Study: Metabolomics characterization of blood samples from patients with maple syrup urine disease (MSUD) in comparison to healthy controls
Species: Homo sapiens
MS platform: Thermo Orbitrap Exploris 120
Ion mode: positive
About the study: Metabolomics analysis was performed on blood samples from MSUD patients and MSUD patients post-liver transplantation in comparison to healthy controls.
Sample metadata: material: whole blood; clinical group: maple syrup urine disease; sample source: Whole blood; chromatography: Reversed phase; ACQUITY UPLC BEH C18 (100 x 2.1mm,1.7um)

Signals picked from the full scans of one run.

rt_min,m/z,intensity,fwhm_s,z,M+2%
1.09,98.0138,1.0e5,9,-,-
1.09,92.5224,1.0e5,8,-,-
1.09,485.8120,9.4e4,1,-,-
1.10,312.0456,1.5e5,5,-,-
1.10,492.9744,1.3e5,4,-,-
1.10,198.0526,1.7e5,3,-,-
1.10,182.0769,1.6e5,2,-,-
1.10,109.5155,1.1e5,3,-,-
1.10,139.1231,1.1e5,8,-,-
1.10,73.5318,9.5e4,5,-,-
1.11,226.0839,2.7e5,3,-,-
1.11,269.1609,2.6e5,5,-,-
1.11,362.0998,2.0e5,3,-,-
1.11,181.0260,5.3e5,3,-,-
1.11,221.0921,2.5e5,3,-,-
1.11,293.0876,2.1e5,5,-,-
1.11,73.2748,9.3e4,6,-,-
1.12,247.1288,2.3e5,3,-,-
1.12,260.1606,1.7e5,3,-,-
1.12,199.9881,1.4e5,14,-,-
1.12,315.0701,9.0e4,4,-,-
1.12,184.9855,9.7e5,20,-,-
1.12,70.0125,6.0e5,5,-,-
1.12,232.1292,1.7e5,2,-,-
1.13,172.9773,2.3e5,29,-,-
1.13,186.9562,7.3e5,20,-,-
1.13,360.9047,1.0e5,17,-,-
1.14,88.0233,6.0e5,28,-,-
1.14,350.1150,9.0e4,4,-,-
1.14,182.9851,4.2e5,39,-,-
1.14,83.5359,1.3e5,2,-,-
1.15,307.0738,6.6e5,3,-,-
1.15,359.1068,2.7e5,5,2,-
1.15,293.0889,2.1e5,5,-,-
1.16,223.9884,3.4e5,41,-,-
1.16,314.0908,1.1e5,3,-,-
1.16,312.1208,2.1e5,4,-,-
1.16,233.1132,9.1e4,4,-,-
1.17,232.0817,1.0e5,2,-,-
1.17,362.9853,1.3e5,6,-,-
1.17,246.1448,8.9e4,2,-,-
1.18,71.0290,1.3e5,13,-,-
1.19,307.0739,4.3e5,4,-,-
1.19,81.5206,3.3e5,5,-,-
1.19,205.0641,1.6e5,3,-,-
1.20,132.0970,6.6e5,4,-,-
1.20,380.1124,1.5e5,4,-,-
1.20,155.0815,1.2e5,5,-,-
1.20,344.2149,9.6e4,29,-,-
1.21,472.0982,2.4e5,5,-,-
1.21,478.1075,8.7e4,5,-,-
1.21,236.9302,8.8e5,38,-,-
1.21,288.9486,1.6e5,26,-,-
1.21,216.0543,1.3e5,5,-,-
1.21,70.0125,5.0e5,6,-,-
1.22,69.0698,5.9e5,6,-,-
1.22,171.1128,2.0e5,3,-,-
1.22,535.3309,1.7e5,6,-,-
1.22,166.0260,1.6e5,4,-,-
1.22,474.3062,1.1e5,7,-,-
1.22,398.0612,3.9e5,5,-,-
1.22,480.1491,2.9e5,4,-,-
1.22,154.0839,2.4e5,4,-,-
1.23,133.0990,7.4e5,7,1,-
1.23,608.1990,1.4e5,3,-,-
1.23,263.1965,1.0e5,4,-,-
1.23,432.2381,1.0e5,2,-,-
1.23,477.1042,4.6e5,8,-,-
1.23,204.1231,1.2e5,5,-,-
1.23,234.0650,1.2e5,3,-,-
1.23,234.0271,1.1e5,5,-,-
1.23,277.0243,1.0e5,3,-,-
1.24,115.0756,8.8e4,4,-,-
1.24,249.0294,9.0e4,3,-,-
1.25,308.0909,1.2e5,4,-,-
1.25,232.0267,9.8e4,2,-,-
1.25,87.0935,9.1e4,2,-,-
1.26,293.0876,1.6e5,8,-,-
1.26,175.1077,1.4e5,4,-,-
1.27,161.9696,3.5e5,19,-,-
1.27,81.5206,3.2e5,5,-,-
1.28,219.1340,1.5e5,5,-,-
1.28,128.0195,2.7e5,28,-,-
1.30,70.0125,6.9e5,2,-,-
1.30,247.1288,1.6e5,5,-,-
1.30,83.0856,9.3e4,8,-,-
1.31,322.1067,2.0e5,4,-,-
1.31,366.1329,1.0e5,4,-,-
1.32,236.9385,9.8e4,5,-,-
1.33,162.9674,2.6e5,18,-,-
1.33,223.5228,1.4e5,5,-,-
1.33,184.9855,1.0e6,6,-,-
1.35,480.1492,2.7e5,5,-,-
1.35,234.0649,1.2e5,3,-,-
1.35,308.0911,1.2e5,2,-,-
1.35,249.0295,1.1e5,8,-,-
1.35,87.0935,8.9e4,1,-,-
1.36,477.1042,5.7e5,5,-,-
1.36,472.0980,3.4e5,4,-,-
1.36,234.0271,1.1e5,3,-,-
1.36,176.0658,9.2e4,4,-,-
1.36,176.0376,6.4e5,5,-,-
1.36,398.0612,4.7e5,5,-,-
1.36,534.3275,4.4e5,7,-,-
1.36,608.1990,1.7e5,3,-,-
1.36,432.2381,1.1e5,3,-,-
1.36,450.9728,1.1e5,5,-,-
1.37,154.0839,3.4e5,4,-,-
1.37,73.0647,1.1e5,2,-,-
1.37,232.0267,1.1e5,4,-,-
1.37,263.1966,1.1e5,4,-,-
1.37,84.9598,1.1e5,6,-,-
1.37,347.1489,1.0e5,3,-,-
1.38,311.1237,1.6e5,4,-,-
1.38,145.9545,1.2e5,18,-,-
1.38,447.2028,9.7e4,3,-,-
1.38,273.0300,9.0e4,3,-,-
1.38,237.4313,1.2e5,2,-,-
1.39,216.0543,1.3e5,5,-,-
1.39,117.0548,8.7e4,4,-,-
1.39,140.9958,2.0e5,33,-,-
1.39,478.1076,1.3e5,5,-,-
1.40,388.6113,2.0e5,7,-,-
1.41,262.1285,1.0e5,3,-,-
1.41,204.0889,1.0e5,11,-,-
1.41,186.9562,9.3e5,11,1,-
1.41,148.9771,2.8e5,7,-,-
1.41,130.9666,2.1e5,15,-,-
1.41,337.8886,1.6e5,10,-,-
1.42,144.9569,2.6e5,22,-,-
1.43,388.1096,6.8e5,8,1,-
1.44,184.9855,1.0e6,2,-,-
1.44,132.0991,8.8e5,4,-,-
1.44,132.0951,1.9e5,2,-,-
1.45,91.0276,1.1e5,9,-,-
1.46,186.9562,9.4e5,1,-,-
1.46,454.8162,2.2e5,16,-,-
1.46,136.9532,8.7e4,17,-,-
1.47,141.9586,8.0e5,12,-,-
1.47,118.9427,1.1e5,12,-,-
1.48,161.9696,4.0e5,13,-,-
1.48,297.0826,9.6e4,25,-,-
1.48,159.9692,4.8e5,35,-,-
1.49,70.0125,5.9e5,7,-,-
1.49,143.9590,2.7e5,23,-,-
1.49,163.9650,1.9e5,29,-,-
1.49,204.0891,8.7e4,5,-,-
1.50,405.0095,1.0e5,7,-,-
1.50,184.9855,1.1e6,7,1,38
1.50,176.9719,6.2e5,24,-,-
1.50,135.9454,3.9e5,11,-,-
1.50,148.9771,2.5e5,4,-,-
1.50,153.9559,2.0e5,12,-,-
1.50,232.9801,1.8e5,4,-,-
1.50,344.0140,1.3e5,10,-,-
1.50,485.8120,9.2e4,4,-,-
1.51,88.0233,4.9e5,7,-,-
1.51,84.0809,8.0e5,7,-,-
1.51,185.9833,2.9e5,38,-,-
1.52,349.0177,2.6e5,8,-,-
1.52,351.0130,9.6e4,7,-,-
1.52,99.5124,7.3e5,1,-,-
1.52,161.9696,4.1e5,4,-,-
1.52,293.0893,2.2e5,4,-,-
1.52,347.0122,2.0e5,6,-,-
1.52,268.1041,1.9e5,4,-,-
1.52,331.0450,1.3e5,8,-,-
1.53,294.0957,2.6e5,4,-,-
1.53,295.1019,5.5e5,5,1,-
1.53,160.0604,2.4e5,5,-,-
1.53,560.0792,1.6e5,3,1,-
1.53,293.1119,1.2e5,3,-,-
1.54,428.0367,1.3e6,4,1,-
1.54,448.2906,3.1e5,8,1,-
1.54,293.0870,2.3e5,5,-,-
1.54,293.1064,1.9e5,3,-,-
1.54,526.9538,1.7e5,3,-,-
1.54,73.2748,1.1e5,4,-,-
1.54,611.9689,1.0e5,5,-,-
1.54,294.0958,2.8e5,1,-,-
1.54,293.1088,2.4e5,5,-,-
1.54,127.0392,1.3e5,7,-,-
1.54,638.1004,1.1e5,5,1,-
1.55,141.9586,6.1e5,2,-,-
1.55,482.8111,3.5e5,11,1,-
1.55,181.9508,2.0e5,5,-,-
1.55,578.9253,1.4e5,5,-,-
1.55,84.0445,1.4e5,10,-,-
1.55,74.0964,1.3e6,10,-,-
1.55,118.0864,7.9e5,26,-,-
1.55,606.9204,7.2e5,4,1,5
1.55,176.9719,6.8e5,3,-,-
1.55,365.8835,4.7e5,19,-,-
1.55,163.9403,4.4e5,3,-,-
1.55,162.9674,2.8e5,11,-,-
1.55,114.9717,2.5e5,11,-,-
1.55,204.9668,2.2e5,4,-,-
1.55,156.9660,1.4e5,12,-,-
1.55,184.9609,9.1e4,4,-,-
1.56,372.5448,9.5e5,1,-,-
